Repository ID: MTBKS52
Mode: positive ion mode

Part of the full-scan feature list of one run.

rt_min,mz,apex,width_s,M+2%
3.47,197.079,1.5e1,5,-
3.47,727.196,1.3e1,4,-
3.47,158.003,1.2e1,3,-
3.48,155.004,2.6e1,6,-
3.48,115.966,1.2e1,9,-
3.48,110.018,1.0e1,4,-
3.48,100.510,9.8e0,7,-
3.49,130.968,3.1e1,8,-
3.49,171.156,6.1e0,5,-
3.49,117.960,5.3e0,4,-
3.50,139.970,1.5e1,6,-
3.51,297.088,6.7e0,4,-
3.51,100.507,5.2e0,6,-
3.52,178.059,1.2e1,2,-
3.52,112.019,1.2e1,5,-
3.53,107.073,5.1e0,7,-
3.53,727.181,5.1e0,5,-
3.54,111.022,3.1e1,16,-
3.56,117.094,3.1e1,2,-
3.56,127.079,2.3e1,4,-
3.57,457.109,1.8e1,5,-
3.57,145.931,1.0e1,4,-
3.57,114.969,8.1e0,7,-
3.58,171.995,6.1e0,3,-
3.59,145.962,8.1e0,5,-
3.60,349.181,4.4e1,4,-
3.60,608.108,3.6e1,3,-
3.60,339.554,1.2e1,2,-
3.60,564.148,1.0e1,4,-
3.60,100.512,9.1e0,4,-
3.61,182.988,1.7e1,6,-
3.64,186.967,2.0e1,3,-
3.64,114.979,5.1e0,5,-
3.64,128.953,3.4e1,9,-
3.65,102.094,2.9e1,11,-
3.65,295.163,2.7e1,4,-
3.65,111.982,1.5e1,3,-
3.66,178.058,8.3e0,5,-
3.68,145.934,1.0e1,6,-
3.68,480.088,7.1e0,2,-
3.69,111.020,2.9e1,12,-
3.69,143.964,1.1e1,9,-
3.69,115.964,1.0e1,7,-
3.70,142.961,1.0e1,6,-
3.70,155.004,3.9e1,3,-
3.70,401.170,3.3e1,2,-
3.70,655.187,1.9e1,2,-
3.70,693.086,1.7e1,4,-
3.70,112.959,6.1e0,3,-
3.72,128.957,3.6e1,7,-
3.73,243.047,1.5e1,3,-
3.74,201.012,1.8e1,7,-
3.75,130.970,3.3e1,15,-
3.75,110.019,1.0e1,13,-
3.75,112.015,1.5e1,7,-
3.75,115.969,1.0e1,7,-
3.76,420.250,1.3e1,4,-
3.76,569.175,6.1e0,6,-
3.77,102.091,2.5e1,5,-
3.77,100.511,9.0e0,7,-
3.78,679.055,6.1e0,7,-
3.79,1183.265,1.6e1,5,-
3.79,1193.263,1.5e1,4,-
3.80,1794.334,3.3e1,5,-
3.80,1797.344,1.9e1,6,-
3.80,606.604,8.1e0,3,-
3.80,1247.232,6.1e0,4,-
3.81,338.545,3.8e1,6,-
3.81,924.134,2.3e1,4,-
3.81,318.039,2.0e1,6,-
3.81,676.078,1.9e1,6,-
3.81,406.166,8.1e0,4,-
3.81,609.614,1.6e1,5,-
3.82,924.614,2.2e1,4,-
3.84,1217.217,3.6e1,3,-
3.84,393.212,2.2e1,3,-
3.84,682.062,2.0e1,4,-
3.85,564.144,2.8e1,4,-
3.86,581.825,1.2e1,4,-
3.86,679.553,5.1e0,2,-
3.86,666.060,5.1e0,7,-
3.86,145.932,8.1e0,4,-
3.87,1184.266,1.4e1,5,-
3.88,185.985,1.4e1,5,-
3.88,186.961,1.1e1,4,-
3.88,159.971,8.1e0,6,-
3.89,851.143,2.6e1,2,-
3.89,115.966,1.1e1,4,-
3.89,112.014,9.9e0,3,-
3.89,567.344,9.5e0,4,-
3.90,169.054,1.4e1,3,-
3.92,633.144,2.9e1,4,-
3.93,1221.313,4.6e1,3,-
3.93,627.157,2.7e1,4,-
3.94,102.091,2.3e1,7,-
3.94,495.134,5.1e0,4,-
3.95,100.513,1.0e1,5,-
3.97,112.016,1.5e1,5,-
3.97,155.005,4.4e1,7,-
3.97,139.974,1.1e1,3,-
